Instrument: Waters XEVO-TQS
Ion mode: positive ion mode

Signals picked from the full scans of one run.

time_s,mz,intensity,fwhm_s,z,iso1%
509,119.643,6.7e5,44,-,-
509,395.967,5.3e5,16,-,-
513,492.684,1.0e6,44,-,-
513,358.650,1.0e6,28,-,-
513,166.754,8.5e5,25,-,-
513,166.690,7.4e5,41,-,-
513,119.836,5.4e5,66,-,-
513,396.223,3.6e5,32,-,-
513,179.811,3.2e5,32,-,-
516,359.034,7.2e5,57,-,-
516,359.099,5.8e5,95,-,-
516,432.452,5.6e5,41,-,-
516,119.579,4.3e5,28,-,-
516,432.388,3.7e5,13,-,-
519,466.184,1.6e6,22,-,-
519,466.120,1.0e6,25,-,-
519,139.934,9.3e5,38,-,-
519,278.768,6.7e5,57,-,-
519,190.949,5.8e5,70,-,-
519,430.148,5.5e5,25,-,-
522,230.506,8.2e5,54,-,-
522,268.591,8.0e5,60,-,-
522,358.906,5.9e5,28,-,-
522,433.220,5.6e5,22,-,-
522,514.511,5.6e5,57,-,-
522,181.155,4.3e5,47,-,-
522,279.024,3.7e5,32,-,-
522,396.159,3.2e5,22,-,-
525,395.263,1.6e6,47,-,-
525,493.068,1.1e6,19,-,-
525,394.623,1.0e6,73,-,-
525,492.812,6.4e5,54,-,-
525,180.963,4.3e5,32,-,-
528,200.102,8.9e5,25,-,-
528,149.855,7.7e5,44,-,-
528,430.276,5.5e5,25,-,-
528,279.152,5.0e5,25,-,-
528,421.443,2.5e5,16,-,-
532,278.576,8.8e5,22,-,-
532,166.882,8.0e5,32,-,-
532,423.235,8.0e5,57,-,-
532,140.254,6.6e5,32,-,-
532,120.092,6.4e5,41,-,-
532,157.984,6.0e5,25,-,-
535,422.275,1.5e6,22,-,-
535,167.202,5.2e5,22,-,-
535,449.094,4.7e5,28,-,-
538,421.763,2.1e6,16,-,-
538,514.383,1.0e6,22,-,-
538,506.126,6.0e5,19,-,-
538,167.010,5.9e5,35,-,-
538,166.562,3.9e5,25,-,-
541,395.007,2.0e6,32,-,-
541,278.960,1.4e6,19,-,-
541,448.646,6.7e5,22,-,-
541,279.216,5.6e5,25,-,-
541,429.956,5.3e5,66,-,-
544,268.655,1.1e6,47,-,-
544,432.900,8.1e5,25,-,-
544,119.067,6.8e5,22,-,-
544,119.131,5.1e5,16,-,-
544,466.952,4.6e5,35,-,-
547,358.586,9.0e5,16,-,-
547,422.403,6.8e5,130,-,-
547,149.023,6.0e5,60,-,-
547,198.886,4.7e5,19,-,-
547,180.771,3.4e5,16,-,-
551,429.892,9.0e5,16,-,-
551,269.039,8.8e5,25,-,-
551,190.821,7.4e5,41,-,-
551,493.068,7.2e5,16,-,-
551,430.020,6.6e5,32,-,-
551,158.112,5.6e5,44,-,-
551,507.854,5.0e5,25,-,-
551,395.839,4.3e5,38,-,-
551,191.205,3.5e5,22,-,-
554,359.227,9.3e5,38,-,-
554,422.467,8.4e5,32,-,-
554,432.964,7.6e5,104,-,-
554,429.700,6.8e5,19,-,-
554,501.069,5.6e5,79,-,-
557,466.184,1.4e6,22,-,-
557,432.516,1.3e6,51,-,-
557,278.640,9.8e5,19,-,-
557,465.992,9.2e5,41,-,-
557,148.959,9.1e5,32,-,-
557,190.885,7.2e5,25,-,-
557,432.836,6.4e5,28,-,-
557,148.511,6.0e5,28,-,-
557,260.718,5.8e5,28,-,-
557,166.754,5.8e5,35,-,-
557,180.131,5.4e5,35,-,-
557,369.596,5.3e5,19,-,-
557,489.995,5.1e5,32,-,-
557,190.693,4.5e5,32,-,-
560,466.056,1.5e6,25,-,-
560,423.171,9.7e5,13,-,-
560,423.043,8.4e5,19,-,-
560,199.782,7.7e5,13,-,-
560,386.110,4.6e5,28,-,-
